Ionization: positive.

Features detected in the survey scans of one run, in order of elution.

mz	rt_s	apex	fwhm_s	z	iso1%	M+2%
259.894	1078	4.9e1	5	-	-	-
172.000	1078	4.2e1	15	-	-	-
263.881	1078	2.9e1	5	-	-	-
146.982	1078	2.5e1	8	-	-	-
480.723	1079	2.9e1	4	-	-	-
525.718	1079	1.7e1	5	-	-	-
127.461	1079	1.6e1	13	-	-	-
151.960	1079	1.6e1	7	-	-	-
112.520	1079	1.0e1	6	-	-	-
103.955	1079	1.0e1	6	-	-	-
346.923	1079	7.1e0	5	-	-	-
127.971	1080	2.1e1	11	-	-	-
110.525	1080	3.4e1	12	-	-	-
183.995	1080	3.2e1	8	-	-	-
139.003	1080	1.9e1	3	-	-	-
136.467	1080	1.1e1	4	-	-	-
246.379	1080	8.1e0	5	-	-	-
285.904	1081	2.4e1	6	-	-	-
148.473	1081	1.2e1	5	-	-	-
236.948	1081	9.1e0	3	-	-	-
494.719	1081	8.0e0	4	-	-	-
299.915	1081	2.5e1	4	-	-	-
153.003	1081	2.0e1	6	-	-	-
186.424	1081	7.8e0	7	-	-	-
185.991	1082	5.2e1	10	-	-	-
507.743	1082	1.3e1	4	-	-	-
200.000	1082	1.1e1	5	-	-	-
169.986	1083	3.4e1	3	-	-	-
318.803	1083	2.9e1	9	-	-	-
305.911	1083	2.1e1	5	-	-	-
143.964	1083	3.6e1	7	-	-	-
206.438	1083	1.1e1	7	-	-	-
109.026	1083	1.0e1	3	-	-	-
481.743	1084	1.7e1	3	-	-	-
185.928	1084	1.3e1	4	-	-	-
153.953	1084	1.1e1	4	-	-	-
302.903	1084	7.4e0	6	-	-	-
112.022	1085	1.8e1	9	-	-	-
187.960	1085	1.0e1	4	-	-	-
478.717	1085	9.1e0	4	-	-	-
480.733	1085	3.2e1	5	-	-	-
364.806	1085	1.9e1	4	-	-	-
406.792	1085	1.8e1	5	-	-	-
218.870	1085	1.5e1	3	-	-	-
172.003	1086	2.9e1	3	-	-	-
115.972	1086	3.5e1	3	-	-	-
156.016	1086	2.5e1	6	-	-	-
126.966	1086	2.0e1	6	-	-	-
238.382	1086	1.1e1	4	-	-	-
598.645	1086	1.0e1	6	-	-	-
118.952	1087	7.1e0	4	-	-	-
285.896	1088	1.6e1	4	-	-	-
276.909	1088	3.6e1	4	-	-	-
305.907	1088	2.8e1	7	-	-	-
145.964	1088	1.8e1	3	-	-	-
110.525	1088	1.5e1	6	-	-	-
193.922	1088	1.5e1	7	-	-	-
129.964	1088	1.1e1	5	-	-	-
151.951	1088	9.1e0	8	-	-	-
112.960	1089	2.5e1	4	-	-	-
145.940	1089	2.2e1	4	-	-	-
131.937	1089	1.2e1	5	-	-	-
310.860	1089	9.1e0	7	-	-	-
181.003	1089	8.1e0	4	-	-	-
408.795	1089	5.4e1	9	-	-	-
263.875	1089	4.3e1	11	-	-	-
165.454	1089	1.0e1	7	-	-	-
117.971	1090	1.2e1	6	-	-	-
115.969	1091	3.4e1	9	-	-	-
304.901	1091	2.5e1	4	-	-	-
131.977	1091	1.5e1	8	-	-	-
363.804	1092	4.4e1	4	-	-	-
263.872	1092	3.6e1	9	-	-	-
140.958	1092	2.2e1	4	-	-	-
118.960	1092	1.3e1	3	-	-	-
153.947	1092	1.3e1	3	-	-	-
509.736	1093	2.1e1	4	-	-	-
149.960	1093	2.1e1	6	-	-	-
100.934	1093	9.1e0	3	-	-	-
100.515	1094	1.1e1	5	-	-	-
406.794	1094	8.1e0	3	-	-	-
293.859	1094	1.7e1	4	-	-	-
171.998	1094	1.4e1	4	-	-	-
156.972	1095	1.0e1	3	-	-	-
143.968	1095	4.4e1	11	-	-	-
117.940	1096	2.0e1	8	-	-	-
509.732	1096	1.0e1	3	-	-	-
145.934	1098	2.5e1	4	-	-	-
102.095	1098	2.3e1	15	-	-	-
193.932	1098	2.1e1	17	-	-	-
131.981	1098	9.0e0	4	-	-	-
112.023	1098	8.1e0	6	-	-	-
112.964	1098	1.4e1	3	-	-	-
234.952	1098	1.0e1	5	-	-	-
107.957	1099	8.1e0	4	-	-	-
128.958	1099	5.7e1	7	-	-	-
165.451	1099	9.5e0	4	-	-	-
186.965	1100	4.1e1	12	-	-	-
201.013	1100	2.4e1	5	-	-	-
184.989	1100	1.5e1	6	-	-	-
597.652	1100	7.1e0	4	-	-	-
135.948	1101	1.5e1	9	-	-	-
338.850	1101	1.2e1	6	-	-	-
131.976	1101	9.1e0	4	-	-	-
146.942	1102	1.0e1	4	-	-	-
408.797	1103	2.6e1	3	-	-	-
100.934	1103	1.3e1	4	-	-	-
414.762	1103	9.1e0	3	-	-	-
125.969	1103	8.7e0	4	-	-	-
139.967	1104	5.2e1	5	-	-	-
110.021	1104	9.1e0	6	-	-	-
128.956	1104	4.5e1	24	-	-	-
143.963	1105	3.7e1	3	-	-	-
115.974	1106	1.7e1	6	-	-	-
126.978	1106	9.1e0	4	-	-	-
117.938	1106	2.4e1	3	-	-	-
263.870	1106	1.8e1	6	-	-	-
140.964	1106	1.4e1	6	-	-	-
276.904	1106	1.2e1	3	-	-	-
185.993	1107	2.6e1	9	-	-	-
146.945	1107	1.3e1	4	-	-	-
135.947	1108	1.7e1	3	-	-	-
100.509	1108	8.8e0	4	-	-	-
144.967	1108	8.1e0	4	-	-	-
408.798	1108	2.2e1	5	-	-	-
149.961	1108	9.1e0	5	-	-	-
201.014	1109	2.1e1	3	-	-	-
140.997	1109	1.2e1	6	-	-	-
114.976	1110	2.2e1	7	-	-	-
159.977	1111	2.2e1	3	-	-	-
303.890	1111	1.7e1	5	-	-	-
145.966	1111	1.7e1	5	-	-	-
246.873	1112	3.5e1	4	-	-	-
112.963	1112	1.1e1	5	-	-	-
139.972	1113	3.8e1	4	-	-	-
193.927	1113	1.4e1	3	-	-	-
184.986	1114	1.1e1	2	-	-	-
108.966	1114	9.1e0	8	-	-	-
107.953	1114	1.0e1	3	-	-	-
118.948	1115	5.1e1	13	-	-	-
135.953	1115	2.6e1	5	-	-	-
154.972	1116	1.4e1	6	-	-	-
156.008	1116	8.6e0	5	-	-	-
107.958	1117	1.6e1	3	-	-	-
304.897	1117	8.1e0	6	-	-	-
135.946	1117	2.4e1	3	-	-	-
102.098	1117	1.8e1	10	-	-	-
159.971	1118	2.0e1	6	-	-	-
155.004	1118	3.6e1	6	-	-	-
130.974	1119	3.3e1	9	-	-	-
263.868	1120	1.7e1	6	-	-	-
117.940	1120	3.8e1	9	-	-	-
258.893	1120	3.3e1	5	-	-	-
453.795	1120	1.4e1	3	-	-	-
408.795	1121	1.5e1	12	-	-	-
143.964	1122	3.7e1	7	-	-	-
159.977	1122	1.8e1	3	-	-	-
184.986	1123	8.1e0	5	-	-	-
160.995	1123	1.6e1	2	-	-	-
143.966	1125	3.9e1	22	-	-	-
139.969	1125	3.4e1	16	-	-	-
135.952	1125	2.6e1	13	-	-	-
258.889	1125	2.5e1	5	-	-	-
155.008	1126	3.0e1	3	-	-	-
135.948	1126	2.6e1	6	-	-	-
114.969	1126	1.4e1	7	-	-	-
118.950	1126	4.6e1	4	-	-	-
159.974	1126	2.3e1	2	-	-	-
107.949	1126	7.5e0	5	-	-	-
114.978	1126	7.1e0	7	-	-	-
144.953	1128	9.1e0	2	-	-	-
185.986	1129	2.2e1	9	-	-	-
163.947	1129	1.1e1	6	-	-	-
263.874	1130	1.9e1	5	-	-	-
102.093	1132	1.6e1	10	-	-	-
107.955	1132	1.2e1	7	-	-	-
100.938	1133	1.7e1	4	-	-	-
130.975	1133	3.2e1	10	-	-	-
139.970	1134	2.5e1	9	-	-	-
182.963	1134	1.0e1	4	-	-	-
220.039	1135	1.1e1	6	-	-	-
135.949	1136	3.0e1	6	1	17	-
102.094	1137	1.4e1	9	-	-	-
160.994	1137	1.7e1	4	-	-	-
408.797	1138	1.3e1	4	-	-	-
186.961	1138	2.0e1	9	-	-	-
258.894	1139	2.1e1	5	-	-	-
145.969	1139	1.6e1	5	-	-	-
117.938	1139	2.8e1	9	-	-	-
144.971	1139	8.1e0	2	-	-	-
155.008	1140	2.2e1	3	-	-	-
107.954	1140	1.4e1	5	-	-	-
118.947	1141	5.1e1	24	-	-	-
408.788	1143	8.1e0	3	-	-	-
154.972	1143	1.2e1	5	-	-	-
185.992	1144	1.5e1	7	-	-	-
135.953	1144	3.4e1	12	-	-	-
102.098	1146	1.4e1	6	-	-	-
102.095	1147	1.2e1	6	-	-	-
144.964	1147	1.1e1	8	-	-	-
